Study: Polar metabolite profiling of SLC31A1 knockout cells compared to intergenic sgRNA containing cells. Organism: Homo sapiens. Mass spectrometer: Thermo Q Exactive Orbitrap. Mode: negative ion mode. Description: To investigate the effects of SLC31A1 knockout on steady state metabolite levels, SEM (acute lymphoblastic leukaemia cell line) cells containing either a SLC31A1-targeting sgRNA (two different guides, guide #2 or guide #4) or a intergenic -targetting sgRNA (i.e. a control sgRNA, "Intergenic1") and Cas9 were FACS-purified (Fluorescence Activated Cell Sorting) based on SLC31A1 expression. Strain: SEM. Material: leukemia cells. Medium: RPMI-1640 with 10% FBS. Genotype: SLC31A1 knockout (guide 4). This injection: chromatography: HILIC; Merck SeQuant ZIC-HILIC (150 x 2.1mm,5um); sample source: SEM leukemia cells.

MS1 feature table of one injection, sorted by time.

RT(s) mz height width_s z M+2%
431 349.058 9.3e5 14 - -
431 387.821 7.6e5 12 - -
431 75.026 4.9e5 5 - -
431 115.004 3.7e5 29 - -
431 161.002 3.4e5 10 - -
431 332.031 3.0e5 12 - -
431 273.025 3.0e5 13 - -
431 275.057 2.9e5 8 - -
431 394.080 2.6e5 9 - -
432 354.068 1.3e6 8 1 -
432 116.072 1.1e6 13 - -
432 333.027 9.5e5 14 - -
432 347.043 4.3e5 10 - -
432 393.095 4.1e5 7 - -
432 215.838 3.3e5 10 - -
432 417.048 2.8e5 16 - -
432 439.073 2.6e5 15 - -
432 332.043 2.5e5 9 - -
432 397.099 2.3e5 21 - -
432 365.009 2.2e5 12 - -
432 477.069 1.8e5 8 - -
432 405.048 1.7e5 7 - -
433 189.041 1.4e6 10 1 -
433 305.032 1.3e6 16 - -
433 144.030 7.2e5 9 - -
433 433.043 5.7e5 16 - -
433 409.062 5.6e5 8 - -
433 304.036 3.7e5 15 - -
433 364.069 3.2e5 12 - -
433 348.063 3.0e5 12 - -
433 197.046 2.8e5 13 - -
433 321.019 2.2e5 9 - -
433 464.085 2.1e5 10 - -
433 469.083 2.1e5 10 - -
434 270.073 9.6e5 12 - -
434 336.075 4.2e5 10 - -
434 441.088 2.3e5 12 - -
436 131.035 2.0e6 10 - -
436 313.020 1.3e6 12 1 -
436 361.022 7.9e5 9 - -
436 161.046 6.4e5 12 - -
436 112.040 4.4e5 29 - -
436 149.046 3.8e5 14 - -
436 240.063 3.3e5 12 - -
436 83.014 1.8e5 7 - -
437 87.009 1.5e6 26 - -
437 309.083 1.3e6 15 1 -
437 221.067 7.0e5 10 - -
437 86.025 5.7e5 15 - -
437 392.064 3.0e5 8 - -
437 99.045 2.9e5 12 - -
437 167.035 2.6e5 30 - -
437 393.048 2.4e5 12 - -
437 353.037 2.4e5 8 - -
437 223.046 2.1e5 8 - -
437 172.062 1.8e5 23 - -
437 371.062 1.8e5 24 - -
437 493.064 1.7e5 15 - -
438 343.068 5.2e5 16 - -
438 254.067 4.8e5 10 - -
438 535.074 2.3e5 10 - -
439 124.040 5.7e5 23 - -
439 586.993 4.6e5 12 1 -
439 197.995 3.6e5 36 - -
439 383.047 2.6e5 7 - -
439 270.062 1.9e5 22 - -
439 365.053 1.7e5 9 - -
440 85.029 5.8e5 14 - -
440 142.051 4.5e5 22 - -
440 187.073 2.9e5 12 - -
440 391.033 2.6e5 7 - -
440 202.072 2.2e5 17 - -
440 239.020 2.2e5 28 - -
440 225.040 2.1e5 45 - -
440 104.035 1.9e5 9 - -
440 145.051 1.7e5 21 - -
440 393.104 1.7e5 18 - -
441 458.902 1.3e6 30 - -
441 152.996 9.4e5 9 - -
441 307.048 7.8e5 22 - -
441 257.030 4.8e5 20 - -
441 391.052 4.4e5 14 - -
441 334.078 3.0e5 21 - -
441 294.993 2.4e5 9 - -
441 372.971 2.4e5 12 - -
441 379.069 2.1e5 20 - -
441 220.083 2.1e5 23 - -
442 335.043 4.0e5 13 - -
442 264.072 3.5e5 36 - -
442 227.067 3.4e5 13 - -
442 223.025 3.0e5 14 - -
442 297.912 2.4e5 13 - -
442 321.047 2.3e5 25 - -
442 302.052 1.9e5 18 - -
444 242.028 1.6e6 13 1 -
444 106.996 1.3e6 43 - -
444 245.039 1.2e6 14 1 -
444 298.003 6.4e5 14 - -
444 243.015 5.9e5 15 - -
444 253.035 4.2e5 13 - -
444 122.991 3.4e5 49 - -
444 226.036 1.8e5 22 - -
445 305.051 1.7e6 21 - -
445 120.070 1.2e6 12 - -
445 76.970 7.5e5 48 - -
445 363.057 6.8e5 16 - -
445 221.030 6.0e5 22 - -
445 391.088 3.7e5 22 - -
445 157.014 3.3e5 15 - -
445 272.041 3.1e5 20 - -
445 215.067 3.1e5 15 - -
445 213.052 1.9e5 22 - -
445 475.002 1.7e5 15 - -
446 331.067 1.5e6 22 1 -
446 460.900 7.2e5 29 1 -
446 220.046 6.4e5 15 - -
446 445.099 5.8e5 14 - -
446 164.035 5.0e5 13 - -
446 198.986 4.2e5 45 - -
446 160.025 3.5e5 32 - -
446 197.996 3.2e5 24 - -
446 200.056 3.2e5 18 - -
446 91.022 2.7e5 37 - -
446 187.098 2.5e5 12 - -
446 232.046 2.4e5 20 - -
446 459.905 2.4e5 22 - -
446 283.046 2.1e5 20 - -
446 259.009 2.0e5 15 - -
446 153.990 1.7e5 22 - -
446 376.089 1.7e5 17 - -
447 171.030 1.2e6 17 - -
447 120.045 1.0e6 10 - -
447 111.009 7.6e5 15 - -
447 343.031 5.4e5 13 - -
447 137.024 4.6e5 18 - -
447 321.083 3.4e5 24 - -
447 108.045 2.8e5 12 - -
447 200.986 2.7e5 23 - -
447 201.052 2.3e5 18 - -
447 625.951 2.3e5 23 - -
447 248.077 2.2e5 30 - -
447 365.073 2.1e5 45 - -
447 232.083 1.8e5 13 - -
448 141.019 6.2e5 21 - -
448 228.063 6.1e5 20 - -
448 139.040 5.6e5 21 - -
448 133.014 4.8e5 23 - -
448 95.980 4.2e5 83 - -
448 138.056 3.8e5 13 - -
448 346.078 2.7e5 17 - -
448 276.044 2.3e5 6 - -
448 172.958 1.8e5 23 - -
449 245.078 8.3e5 13 - -
449 303.036 7.4e5 13 - -
449 155.035 6.1e5 15 - -
449 113.024 5.2e5 17 - -
449 197.977 4.2e5 26 - -
449 397.025 3.2e5 16 - -
449 262.057 3.0e5 20 - -
449 139.999 2.8e5 13 - -
449 279.072 2.8e5 28 - -
449 136.994 2.5e5 43 - -
449 311.041 2.1e5 23 - -
449 315.036 2.0e5 28 - -
449 407.083 1.8e5 17 - -
451 349.078 1.5e6 15 - -
451 153.019 7.2e5 15 - -
451 143.035 5.6e5 13 - -
451 222.062 5.1e5 9 - -
451 181.014 3.5e5 23 - -
451 195.030 2.9e5 23 - -
451 435.078 2.8e5 14 - -
451 200.028 2.5e5 23 - -
451 198.061 2.0e5 49 - -
451 135.971 1.8e5 26 - -
452 275.041 2.2e6 12 - -
452 247.046 1.9e6 46 - -
452 291.036 1.8e6 9 1 7
452 125.024 1.4e6 12 - -
452 319.067 1.3e6 14 1 40
452 184.025 6.6e5 13 - -
452 299.041 5.9e5 24 1 73
452 345.047 3.3e5 22 - -
452 454.009 3.2e5 12 - -
452 433.098 2.0e5 20 - -
452 233.067 1.7e5 17 - -
453 288.072 1.3e6 12 1 -
453 249.042 7.1e5 7 - -
453 151.061 3.7e5 10 - -
453 323.079 3.2e5 6 - -
453 285.025 2.8e5 21 - -
453 345.064 2.4e5 7 - -
453 293.068 2.4e5 10 - -
453 333.064 2.4e5 6 - -
453 163.113 2.4e5 37 - -
453 249.025 2.2e5 12 - -
453 203.037 2.1e5 8 - -
453 290.051 2.0e5 15 - -
453 331.048 1.9e5 6 - -
454 277.037 2.3e6 9 1 -
454 407.064 1.2e6 11 - -
454 188.025 6.6e5 8 - -
454 275.021 4.3e5 11 - -
454 363.094 4.3e5 28 - -
454 156.078 3.1e5 18 - -
454 375.074 3.0e5 7 - -
454 410.959 2.3e5 6 - -
454 110.025 2.2e5 40 - -
454 286.970 2.2e5 5 - -
454 306.064 1.9e5 5 - -
455 261.072 6.5e5 17 - -
455 208.993 5.6e5 8 - -
455 276.041 5.5e5 10 - -
455 377.053 4.8e5 34 - -
455 351.074 2.3e5 23 - -
456 107.023 2.3e6 5 - -
456 185.057 1.0e6 11 - -
456 180.067 9.8e5 11 - -
456 349.040 2.1e5 17 - -
456 183.041 1.8e5 5 - -
457 190.094 2.0e6 10 - -
457 101.004 5.3e5 7 - -
457 311.008 4.5e5 11 - -
457 406.067 2.5e5 9 - -
457 147.020 1.9e5 17 - -
459 423.024 4.0e5 10 - -
459 188.013 3.1e5 17 - -
460 104.999 3.1e5 10 - -
461 105.008 1.5e6 9 - -
461 219.017 6.3e5 8 - -
461 232.051 3.3e5 11 - -
462 105.012 1.4e6 13 - -
462 105.031 1.4e6 8 - -
462 211.046 1.1e6 10 - -
462 255.006 1.1e6 14 - -
462 630.966 6.9e5 13 - -
463 219.021 2.2e6 20 - -
463 219.023 2.1e6 18 - -
463 254.006 2.1e6 15 - -
463 146.975 2.0e6 11 - -
463 254.999 1.7e6 15 - -
463 105.009 1.7e6 5 - -
463 233.047 9.5e5 25 - -
463 399.024 6.3e5 13 - -
463 235.990 5.6e5 10 - -
464 218.948 7.6e5 16 - -
464 367.015 4.6e5 9 - -
464 96.977 3.8e5 54 - -
464 248.973 3.4e5 69 - -
465 169.062 4.2e5 7 - -
467 187.072 1.4e6 11 - -
467 254.001 1.3e6 16 - -
467 215.067 7.0e5 15 - -
468 101.005 9.4e5 14 - -
468 149.046 9.3e5 11 - -
468 318.044 4.1e5 7 - -
468 419.035 3.6e5 21 - -
468 100.008 1.9e5 6 - -
469 426.034 1.5e6 10 - -
470 297.009 2.2e6 11 - -
470 213.041 1.9e6 13 - -
470 305.032 1.5e6 14 - -
470 131.015 1.1e6 21 - -
470 218.944 8.3e5 21 - -
470 401.053 7.3e5 23 - -
470 312.969 5.1e5 9 - -
470 304.036 4.0e5 7 - -
470 214.036 3.1e5 11 - -
471 287.041 1.7e6 13 1 -
471 187.025 9.8e5 22 - -
471 616.088 4.8e5 18 - -
471 274.037 4.8e5 11 - -
471 189.052 3.9e5 33 - -
471 278.999 3.7e5 17 - -
471 313.023 2.7e5 6 - -
471 594.091 2.6e5 17 - -
471 171.139 2.3e5 5 - -
471 316.068 1.8e5 8 - -
471 135.986 1.8e5 11 - -
472 191.020 1.6e6 16 - -
472 233.030 1.6e6 11 - -
472 172.025 1.0e6 23 - -
472 251.041 8.9e5 11 - -
472 291.053 6.7e5 30 - -
472 271.046 5.7e5 20 - -
472 296.013 5.5e5 10 - -
472 407.099 3.3e5 13 - -
472 400.036 2.8e5 8 - -
472 102.020 2.8e5 16 - -
472 286.057 2.8e5 28 - -
472 374.987 2.2e5 10 - -
472 85.029 2.1e5 16 - -
474 292.067 1.7e6 13 - -
474 322.059 7.8e5 15 - -
474 363.093 4.3e5 24 - -
474 319.047 4.1e5 15 - -
474 353.073 4.0e5 11 - -
474 301.037 3.8e5 7 - -
474 286.970 3.8e5 15 - -
474 275.021 3.6e5 15 - -
474 495.090 3.5e5 6 - -
474 139.004 3.5e5 18 - -
474 118.014 3.3e5 22 - -
474 389.053 3.3e5 9 - -
474 340.035 3.2e5 8 - -
474 401.123 2.9e5 18 - -
474 347.043 2.6e5 9 - -
474 351.094 2.4e5 22 - -
474 333.019 2.1e5 8 - -
474 125.002 2.1e5 7 - -
474 275.999 1.7e5 10 - -
474 445.079 1.7e5 16 - -
475 323.062 2.3e6 18 - -
475 319.067 1.9e6 20 1 43
475 381.079 1.8e6 20 1 -
475 162.041 1.3e6 32 - -
475 232.063 1.2e6 16 - -
475 320.043 1.2e6 15 - -
475 408.096 1.0e6 11 - -
475 206.031 1.0e6 21 - -
475 100.040 7.7e5 23 - -
475 317.052 6.8e5 20 - -
475 221.030 6.6e5 15 - -
475 328.036 6.4e5 11 - -
475 361.078 5.6e5 20 - -
475 200.037 5.2e5 10 - -
475 365.073 5.2e5 28 - -
475 273.025 4.0e5 15 - -
475 390.048 3.1e5 13 - -
475 185.987 2.9e5 22 - -
475 294.009 2.7e5 14 - -
475 142.051 2.5e5 18 - -
475 220.046 2.2e5 15 - -
475 112.040 1.8e5 12 - -
475 464.085 1.7e5 13 - -
475 151.040 1.7e5 7 - -
476 229.035 2.1e6 14 - -
476 293.068 1.4e6 11 1 -
476 331.067 1.3e6 24 1 -
476 269.030 1.2e6 17 - -
476 265.056 1.2e6 23 - -
476 247.046 1.1e6 20 - -
476 186.041 7.9e5 14 - -
476 111.009 7.4e5 16 - -
476 364.069 6.2e5 15 - -
476 98.025 4.4e5 28 - -
476 259.062 4.2e5 14 - -
476 387.105 3.8e5 11 - -
476 170.046 3.6e5 20 - -
476 142.015 3.4e5 13 - -
476 394.986 3.1e5 10 - -
476 199.042 3.0e5 13 - -
476 392.064 3.0e5 12 - -
476 231.067 2.9e5 11 - -
476 220.179 2.8e5 29 - -
476 318.064 2.8e5 16 - -
476 382.025 2.6e5 9 - -
476 138.002 2.5e5 24 - -
476 423.035 2.4e5 8 - -
476 345.047 2.1e5 13 - -
477 260.058 1.7e6 15 - -
477 391.080 1.1e6 10 1 -
477 289.056 9.6e5 21 - -
477 416.064 9.5e5 8 1 -
477 299.041 6.1e5 16 - -
477 230.067 5.3e5 18 - -
477 393.095 5.2e5 7 - -
477 289.961 3.9e5 15 - -
477 610.995 3.4e5 8 - -
477 122.991 3.4e5 31 - -
477 197.996 3.4e5 10 - -
477 276.053 3.2e5 15 - -
477 376.069 3.1e5 14 - -
477 244.046 2.9e5 24 - -
477 195.030 2.7e5 22 - -
477 205.035 2.6e5 31 - -
477 371.062 2.4e5 18 - -
477 378.970 2.2e5 14 - -
477 433.099 2.2e5 16 - -
477 190.045 2.0e5 7 - -
477 373.078 1.9e5 18 - -
477 272.077 1.8e5 16 - -
478 261.061 1.6e6 16 - -
478 275.041 1.3e6 17 - -
478 76.970 9.7e5 34 - -
478 272.089 8.7e5 14 - -
478 485.126 8.3e5 13 - -
478 303.072 7.5e5 28 - -
478 331.049 7.3e5 12 - -
478 259.046 6.4e5 24 - -
478 126.020 6.4e5 23 - -
478 347.062 6.2e5 22 - -
478 414.048 6.2e5 10 - -
478 403.089 5.0e5 20 - -
478 415.068 4.7e5 10 - -
478 329.051 4.7e5 15 - -
478 276.072 3.9e5 16 - -
478 324.065 3.2e5 12 - -
478 494.095 3.2e5 10 - -
478 566.967 3.0e5 10 - -
